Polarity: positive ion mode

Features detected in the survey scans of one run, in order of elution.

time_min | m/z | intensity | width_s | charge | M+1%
5.63 | 231.910 | 5.7e3 | 5 | - | -
5.63 | 282.281 | 5.0e3 | 3 | 1 | 21
5.63 | 257.979 | 3.2e3 | 5 | - | -
5.63 | 468.310 | 1.5e4 | 2 | 1 | 25
5.64 | 357.278 | 1.7e4 | 3 | 1 | 24
5.64 | 134.116 | 5.4e3 | 119 | - | -
5.64 | 396.309 | 4.4e3 | 3 | 1 | 25
5.64 | 263.201 | 1.1e4 | 3 | - | -
5.68 | 350.253 | 5.5e3 | 6 | 1 | 26
5.68 | 384.294 | 3.6e3 | 3 | 1 | 30
5.68 | 389.251 | 3.1e3 | 3 | - | -
5.68 | 446.315 | 2.8e3 | 3 | - | -
5.69 | 760.582 | 6.3e3 | 68 | - | -
5.69 | 229.269 | 5.8e3 | 3 | - | -
5.69 | 282.903 | 4.1e3 | 5 | - | -
5.70 | 282.907 | 4.1e3 | 5 | - | -
5.70 | 316.321 | 3.5e3 | 3 | - | -
5.70 | 257.975 | 3.1e3 | 3 | - | -
5.70 | 272.933 | 7.8e3 | 5 | - | -
5.70 | 241.175 | 3.6e3 | 3 | - | -
5.71 | 476.280 | 5.3e3 | 2 | 1 | 30
5.71 | 241.178 | 3.8e3 | 3 | - | -
5.72 | 300.291 | 1.4e4 | 3 | 1 | 21
5.72 | 322.272 | 7.6e3 | 2 | 1 | 20
5.72 | 266.284 | 4.4e3 | 3 | - | -
5.72 | 217.104 | 3.2e3 | 39 | - | -
5.73 | 264.268 | 2.9e3 | 2 | - | -
5.73 | 518.323 | 2.2e4 | 3 | 1 | 25
5.73 | 231.907 | 6.4e3 | 4 | - | -
5.73 | 441.204 | 3.3e3 | 4 | - | -
5.74 | 278.638 | 6.2e3 | 3 | - | -
5.74 | 149.059 | 6.2e3 | 3 | - | -
5.74 | 236.999 | 4.7e3 | 27 | - | -
5.74 | 257.979 | 3.3e3 | 2 | - | -
5.74 | 606.551 | 3.0e3 | 20 | - | -
5.74 | 603.533 | 4.3e3 | 73 | - | -
5.74 | 625.246 | 3.1e3 | 3 | 1 | 35
5.74 | 414.756 | 2.9e3 | 56 | - | -
5.76 | 416.336 | 5.6e3 | 3 | - | -
5.76 | 165.988 | 3.6e3 | 43 | - | -
5.76 | 301.078 | 3.4e3 | 2 | - | -
5.77 | 282.907 | 4.0e3 | 3 | - | -
5.77 | 358.165 | 3.7e3 | 2 | - | -
5.77 | 160.986 | 6.0e3 | 38 | - | -
5.78 | 452.277 | 1.2e4 | 3 | 1 | 23
5.78 | 272.933 | 7.7e3 | 9 | - | -
5.78 | 415.353 | 3.3e3 | 6 | - | -
5.79 | 242.285 | 7.8e3 | 4 | - | -
5.79 | 325.198 | 3.4e3 | 3 | - | -
5.80 | 266.638 | 1.4e4 | 4 | 2 | 26
5.80 | 231.907 | 5.7e3 | 8 | - | -
5.80 | 516.304 | 5.5e3 | 4 | - | -
5.80 | 578.275 | 3.1e3 | 4 | 1 | 31
5.82 | 456.307 | 5.3e3 | 3 | - | -
5.82 | 125.083 | 3.6e3 | 6 | - | -
5.82 | 257.979 | 2.9e3 | 7 | - | -
5.82 | 482.325 | 8.2e3 | 3 | - | -
5.83 | 304.299 | 1.5e4 | 3 | 1 | 22
5.84 | 322.294 | 5.7e3 | 2 | 1 | 21
5.84 | 112.977 | 1.3e4 | 128 | - | -
5.84 | 498.354 | 8.9e3 | 3 | 1 | 27
5.84 | 154.004 | 3.1e3 | 87 | - | -
5.85 | 272.936 | 7.8e3 | 5 | - | -
5.85 | 277.236 | 7.2e3 | 2 | - | -
5.85 | 256.299 | 1.3e4 | 3 | 1 | 20
5.85 | 440.275 | 3.7e3 | 5 | - | -
5.85 | 325.197 | 3.4e3 | 3 | - | -
5.86 | 321.262 | 2.1e4 | 3 | - | -
5.86 | 511.158 | 1.9e4 | 3 | 1 | 24
5.86 | 527.131 | 1.2e4 | 3 | 1 | 27
5.86 | 387.272 | 5.0e3 | 3 | 1 | 20
5.86 | 366.319 | 3.9e3 | 3 | - | -
5.87 | 422.328 | 4.1e3 | 2 | - | -
5.87 | 284.295 | 1.4e4 | 3 | 1 | 20
5.87 | 330.299 | 5.2e3 | 3 | 1 | 23
5.87 | 301.080 | 4.6e3 | 5 | 1 | 22
5.88 | 478.293 | 2.4e4 | 3 | 1 | 24
5.88 | 415.353 | 1.2e4 | 3 | 1 | 22
5.88 | 337.273 | 1.1e4 | 3 | - | -
5.88 | 526.290 | 5.1e3 | 2 | 1 | 32
5.88 | 473.196 | 4.8e3 | 2 | - | -
5.88 | 258.623 | 3.9e3 | 3 | - | -
5.88 | 500.273 | 3.3e3 | 3 | - | -
5.88 | 355.207 | 2.9e3 | 3 | - | -
5.90 | 344.313 | 6.3e3 | 3 | 1 | 21
5.90 | 568.340 | 1.6e4 | 3 | 1 | 27
5.90 | 502.291 | 1.3e4 | 3 | 1 | 27
5.90 | 303.646 | 5.0e3 | 3 | 2 | 36
5.90 | 361.272 | 4.6e3 | 8 | - | -
5.90 | 604.291 | 4.6e3 | 3 | 1 | 44
5.91 | 240.099 | 3.0e3 | 2 | - | -
5.91 | 542.319 | 1.1e4 | 3 | 1 | 27
5.91 | 569.340 | 4.2e3 | 3 | - | -
5.91 | 321.622 | 3.7e3 | 3 | 2 | 47
5.91 | 271.660 | 3.2e3 | 3 | - | -
5.92 | 544.339 | 1.8e4 | 3 | 1 | 27
5.92 | 291.645 | 6.0e3 | 3 | 2 | 31
5.93 | 291.196 | 7.7e3 | 3 | - | -
5.93 | 440.276 | 7.9e3 | 3 | 1 | 22
5.93 | 605.549 | 7.1e3 | 79 | - | -
5.94 | 239.966 | 8.0e3 | 10 | - | -
5.94 | 442.353 | 3.5e3 | 4 | - | -
5.95 | 272.933 | 7.1e3 | 5 | - | -
5.95 | 229.142 | 3.7e3 | 6 | - | -
5.96 | 260.641 | 1.0e4 | 3 | - | -
5.96 | 260.638 | 9.4e3 | 3 | - | -
5.97 | 548.271 | 3.6e3 | 3 | - | -
5.97 | 521.198 | 3.6e3 | 3 | - | -
5.97 | 503.187 | 5.0e3 | 2 | 1 | 26
5.97 | 548.279 | 3.2e3 | 3 | - | -
5.97 | 564.244 | 3.0e3 | 3 | - | -
5.98 | 398.326 | 1.9e4 | 4 | 1 | 24
5.98 | 295.657 | 5.1e3 | 3 | 2 | 48
5.98 | 345.623 | 4.4e3 | 3 | - | -
5.99 | 258.626 | 2.3e4 | 3 | 2 | 28
5.99 | 652.289 | 7.1e3 | 3 | 1 | 35
5.99 | 568.585 | 3.8e3 | 2 | - | -
5.99 | 516.241 | 2.3e4 | 3 | 1 | 21
5.99 | 504.306 | 5.3e3 | 6 | - | -
6.00 | 337.273 | 1.5e4 | 3 | 1 | 20
6.00 | 460.280 | 1.4e4 | 3 | 1 | 27
6.00 | 478.514 | 1.2e4 | 2 | - | -
6.00 | 455.184 | 8.1e3 | 3 | - | -
6.00 | 540.238 | 5.0e3 | 2 | - | -
6.00 | 457.225 | 4.0e3 | 3 | 1 | 26
6.00 | 300.601 | 3.6e3 | 2 | - | -
6.00 | 361.272 | 3.4e3 | 3 | - | -
6.01 | 457.401 | 9.7e3 | 3 | 1 | 26
6.01 | 241.978 | 1.4e4 | 2 | - | -
6.01 | 188.919 | 1.4e4 | 1 | - | -
6.01 | 316.054 | 1.3e4 | 2 | - | -
6.01 | 318.875 | 1.0e4 | 1 | - | -
6.01 | 231.908 | 8.8e3 | 21 | - | -
6.01 | 273.957 | 8.0e3 | 1 | - | -
6.01 | 319.194 | 5.7e3 | 3 | - | -
6.01 | 100.111 | 4.8e3 | 1 | - | -
6.01 | 77.038 | 4.2e3 | 2 | - | -
6.01 | 216.951 | 4.2e3 | 4 | - | -
6.02 | 558.292 | 1.2e4 | 2 | 1 | 25
6.02 | 518.291 | 6.2e3 | 3 | 2 | 48
6.02 | 643.276 | 3.6e3 | 4 | 1 | 32
6.02 | 530.291 | 2.9e3 | 2 | 2 | 57
6.02 | 689.257 | 2.8e3 | 3 | - | -
6.02 | 566.321 | 2.4e4 | 2 | - | -
6.02 | 271.660 | 2.3e4 | 3 | 2 | 38
6.02 | 539.313 | 1.7e4 | 2 | 2 | 52
6.02 | 621.283 | 1.5e4 | 3 | 1 | 23
6.02 | 459.354 | 1.5e4 | 3 | - | -
6.02 | 605.294 | 1.3e4 | 4 | 1 | 30
6.02 | 483.246 | 9.6e3 | 2 | - | -
6.02 | 330.120 | 9.1e3 | 3 | - | -
6.02 | 313.635 | 8.8e3 | 3 | 2 | 43
6.02 | 627.295 | 8.1e3 | 2 | - | -
6.02 | 520.873 | 7.7e3 | 2 | - | -
6.02 | 628.295 | 6.2e3 | 3 | - | -
6.02 | 588.314 | 6.2e3 | 3 | 1 | 45
6.02 | 240.099 | 3.8e3 | 2 | - | -
6.02 | 283.657 | 3.7e3 | 3 | - | -
6.02 | 551.814 | 3.0e3 | 2 | - | -
6.02 | 333.624 | 2.9e3 | 3 | 2 | 44
6.02 | 308.622 | 2.8e3 | 3 | - | -
6.03 | 327.077 | 5.3e3 | 3 | 1 | 21
6.03 | 330.616 | 4.3e3 | 2 | 2 | 28
6.04 | 436.283 | 1.2e4 | 4 | - | -
6.05 | 546.347 | 5.5e3 | 3 | - | -
6.06 | 606.556 | 3.1e3 | 19 | - | -
6.06 | 257.975 | 3.2e3 | 7 | - | -
6.07 | 160.984 | 5.0e3 | 8 | - | -
6.07 | 289.153 | 6.8e3 | 3 | - | -
6.07 | 267.169 | 3.0e3 | 3 | - | -
6.08 | 272.936 | 7.4e3 | 3 | - | -
6.08 | 282.903 | 4.2e3 | 22 | - | -
6.08 | 354.282 | 3.4e3 | 8 | - | -
6.09 | 239.966 | 7.7e3 | 15 | - | -
6.09 | 256.954 | 3.7e3 | 24 | - | -
6.09 | 790.555 | 3.8e3 | 12 | - | -
6.10 | 255.945 | 1.1e4 | 15 | - | -
6.10 | 266.247 | 2.9e3 | 3 | - | -
6.10 | 448.344 | 1.9e4 | 3 | 1 | 25
6.10 | 386.327 | 1.1e4 | 3 | 1 | 28
6.10 | 282.907 | 3.8e3 | 3 | - | -
6.11 | 437.190 | 2.9e3 | 14 | - | -
6.12 | 468.346 | 1.1e4 | 2 | 1 | 24
6.12 | 466.296 | 6.8e3 | 3 | - | -
6.12 | 332.333 | 3.8e3 | 3 | 1 | 26
6.12 | 446.265 | 3.4e3 | 2 | - | -
6.12 | 253.649 | 2.9e3 | 3 | - | -
6.12 | 462.235 | 2.8e3 | 2 | - | -
6.12 | 235.169 | 1.2e4 | 3 | - | -
6.12 | 370.354 | 7.0e3 | 77 | - | -
6.12 | 231.621 | 5.0e3 | 2 | - | -
6.12 | 437.197 | 3.1e3 | 7 | - | -
6.12 | 419.185 | 2.8e3 | 3 | - | -
6.13 | 229.142 | 3.8e3 | 4 | - | -
6.13 | 273.646 | 5.7e3 | 3 | - | -
6.14 | 528.309 | 3.5e3 | 3 | 1 | 30
6.14 | 149.082 | 3.5e3 | 32 | - | -
6.14 | 365.136 | 2.8e3 | 3 | - | -
6.15 | 313.274 | 2.3e4 | 3 | 1 | 19
6.15 | 246.623 | 7.2e3 | 3 | 2 | 23
